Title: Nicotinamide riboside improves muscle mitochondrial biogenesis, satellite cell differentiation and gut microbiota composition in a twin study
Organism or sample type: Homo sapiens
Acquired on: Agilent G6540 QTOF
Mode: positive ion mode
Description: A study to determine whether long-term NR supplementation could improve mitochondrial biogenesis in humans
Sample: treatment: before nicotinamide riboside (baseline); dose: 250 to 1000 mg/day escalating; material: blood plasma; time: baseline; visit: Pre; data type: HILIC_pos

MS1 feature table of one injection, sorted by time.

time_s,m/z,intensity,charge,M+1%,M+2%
170,625.517,6.6e2,-,-,-
170,422.352,4.2e2,-,-,-
170,300.201,4.1e2,-,-,-
171,226.182,6.3e2,-,-,-
171,199.133,5.7e2,-,-,-
171,172.096,4.8e2,-,-,-
171,133.076,4.4e2,-,-,-
171,410.350,4.4e2,-,-,-
171,675.673,3.8e2,-,-,-
172,664.457,1.2e3,-,-,-
172,910.546,7.4e2,-,-,-
172,109.075,6.7e2,-,-,-
172,557.445,6.3e2,-,-,-
172,365.345,5.4e2,-,-,-
172,162.127,5.9e2,-,-,-
172,180.101,5.2e2,-,-,-
172,626.524,4.0e2,-,-,-
172,907.532,3.9e2,-,-,-
173,384.348,1.4e3,-,-,-
173,391.342,6.3e2,-,-,-
173,372.272,4.9e2,-,-,-
173,234.095,4.4e2,-,-,-
173,380.293,4.4e2,-,-,-
173,334.136,4.2e2,-,-,-
173,440.383,4.1e2,-,-,-
174,453.399,9.6e2,-,-,-
174,195.185,6.2e2,-,-,-
174,172.133,4.1e2,-,-,-
174,141.102,6.0e2,-,-,-
174,195.149,4.9e2,-,-,-
174,76.075,4.0e2,-,-,-
175,157.133,9.7e2,-,-,-
175,107.071,5.2e2,-,-,-
175,156.114,5.2e2,-,-,-
175,484.410,4.8e2,-,-,-
175,166.087,4.7e2,-,-,-
175,290.283,4.5e2,-,-,-
176,282.278,6.8e2,-,-,-
176,199.128,6.7e2,-,-,-
176,472.371,3.8e2,-,-,-
177,428.335,8.7e2,-,-,-
177,599.505,1.5e3,1,42,-
177,145.134,5.3e2,-,-,-
177,688.516,4.5e2,-,-,-
177,196.146,4.1e2,-,-,-
178,615.487,8.9e2,-,-,-
178,351.330,7.7e2,-,-,-
178,325.201,4.2e2,-,-,-
178,407.336,4.0e2,-,-,-
178,881.515,8.1e2,1,42,-
178,679.511,6.4e2,-,-,-
178,199.180,4.9e2,-,-,-
178,147.982,4.2e2,-,-,-
180,659.515,4.7e2,-,-,-
180,155.118,5.8e2,-,-,-
180,528.431,5.6e2,-,-,-
180,139.050,5.2e2,-,-,-
180,406.330,3.8e2,-,-,-
181,309.298,5.0e2,-,-,-
181,243.207,6.2e2,-,-,-
181,214.180,4.4e2,-,-,-
181,312.153,4.4e2,-,-,-
181,601.471,4.3e2,-,-,-
181,223.217,4.1e2,-,-,-
181,706.338,4.1e2,-,-,-
182,628.500,6.9e2,1,55,-
182,251.156,6.9e2,-,-,-
182,242.222,6.7e2,-,-,-
182,454.374,4.7e2,-,-,-
182,185.165,4.7e2,-,-,-
182,222.112,4.7e2,-,-,-
182,410.346,4.3e2,-,-,-
182,150.127,4.1e2,-,-,-
183,385.351,8.6e2,-,-,-
183,158.964,6.3e2,-,-,-
183,300.205,5.5e2,-,-,-
183,144.103,4.2e2,-,-,-
183,333.300,8.6e2,-,-,-
183,396.357,4.8e2,-,-,-
183,262.253,4.5e2,-,-,-
184,288.290,2.0e3,-,-,-
184,237.233,5.5e2,-,-,-
184,688.522,4.9e2,-,-,-
184,89.059,4.4e2,-,-,-
185,378.326,6.5e2,-,-,-
185,150.113,7.4e2,-,-,-
185,210.160,6.6e2,-,-,-
185,80.947,4.0e2,-,-,-
186,283.176,5.1e2,-,-,-
186,391.287,4.9e2,-,-,-
186,601.514,4.8e2,-,-,-
186,115.086,4.6e2,-,-,-
186,158.154,9.2e2,-,-,-
186,409.371,8.8e2,-,-,-
186,239.149,8.0e2,-,-,-
186,199.132,7.6e2,-,-,-
186,272.233,7.1e2,-,-,-
186,145.986,7.0e2,-,-,-
186,158.068,6.0e2,-,-,-
186,133.077,5.5e2,-,-,-
186,195.148,5.3e2,-,-,-
186,440.384,4.8e2,-,-,-
187,309.296,6.1e2,-,-,-
187,257.222,5.5e2,-,-,-
188,289.290,4.8e2,-,-,-
188,290.283,4.5e2,-,-,-
188,265.115,4.1e2,-,-,-
188,59.060,4.0e2,-,-,-
188,86.908,1.6e3,-,-,-
188,125.938,1.2e3,-,-,-
188,644.494,7.5e2,1,42,-
188,127.934,5.0e2,-,-,-
188,227.210,4.2e2,-,-,-
188,185.165,4.2e2,-,-,-
189,114.065,7.8e2,-,-,-
189,363.313,6.5e2,-,-,-
189,234.222,4.8e2,-,-,-
189,171.148,3.9e2,-,-,-
189,440.366,3.9e2,-,-,-
189,272.234,6.6e2,-,-,-
189,243.133,5.6e2,-,-,-
189,199.126,4.8e2,-,-,-
189,157.169,4.7e2,-,-,-
189,111.091,3.8e2,-,-,-
190,497.424,7.3e2,-,-,-
190,541.448,6.5e2,-,-,-
190,707.487,5.9e2,-,-,-
190,160.133,3.9e2,-,-,-
191,194.118,2.0e3,-,-,-
191,584.472,1.3e3,-,-,-
191,454.369,6.0e2,-,-,-
191,208.170,3.8e2,-,-,-
191,428.341,7.7e2,-,-,-
191,378.321,5.5e2,-,-,-
191,195.186,3.9e2,-,-,-
192,333.297,7.3e2,-,-,-
192,300.204,5.6e2,-,-,-
192,222.114,4.8e2,-,-,-
192,223.216,3.9e2,-,-,-
192,365.344,3.8e2,-,-,-
192,407.238,1.2e3,-,-,-
192,496.337,4.8e2,-,-,-
192,364.308,4.7e2,-,-,-
192,114.062,4.7e2,-,-,-
192,262.253,4.5e2,-,-,-
192,131.161,3.8e2,-,-,-
193,422.347,4.1e2,-,-,-
193,408.329,4.1e2,-,-,-
194,60.080,1.4e3,-,-,-
194,226.105,9.5e2,-,-,-
194,575.502,7.6e2,1,36,-
194,206.190,5.0e2,-,-,-
194,213.141,4.5e2,-,-,-
195,148.112,4.6e2,-,-,-
195,254.160,3.8e2,-,-,-
196,190.911,9.9e2,-,-,-
196,112.895,7.8e2,-,-,-
196,281.091,6.6e2,-,-,-
196,213.197,5.8e2,-,-,-
196,230.184,5.3e2,-,-,-
196,289.293,4.6e2,-,-,-
196,358.834,1.2e3,-,-,-
196,701.408,1.1e3,-,-,-
196,610.720,1.0e3,-,-,-
196,466.292,7.4e2,-,-,-
196,948.561,6.2e2,-,-,-
196,694.679,6.0e2,-,-,-
197,422.303,8.5e2,-,-,-
197,280.818,4.6e2,-,-,-
197,156.042,1.6e3,-,-,-
197,966.529,1.4e3,-,-,-
197,183.005,1.4e3,-,-,-
197,142.086,8.4e2,-,-,-
197,575.490,8.0e2,-,-,-
197,635.411,7.2e2,-,-,-
197,266.151,6.9e2,-,-,-
197,233.078,6.0e2,-,-,-
197,150.127,5.0e2,-,-,-
197,265.130,4.9e2,-,-,-
197,605.404,4.5e2,-,-,-
198,1214.416,1.7e3,1,55,-
198,1298.376,1.5e3,1,70,-
198,1302.373,1.3e3,-,-,-
198,385.271,1.2e3,-,-,-
198,1089.474,1.2e3,-,-,-
198,189.052,8.0e2,-,-,-
198,357.238,7.2e2,-,-,-
198,1091.471,6.4e2,1,62,-
198,1425.320,5.1e2,-,-,-
198,968.524,4.7e2,-,-,-
198,474.324,4.3e2,-,-,-
198,372.260,4.0e2,-,-,-
199,1470.295,1.2e3,-,-,-
199,798.610,1.1e3,-,-,-
199,1550.260,8.6e2,-,-,-
199,1005.512,8.3e2,1,101,52
199,417.280,6.0e2,-,-,-
199,1427.315,5.7e2,1,80,-
199,614.478,5.6e2,-,-,-
199,462.764,5.2e2,-,-,-
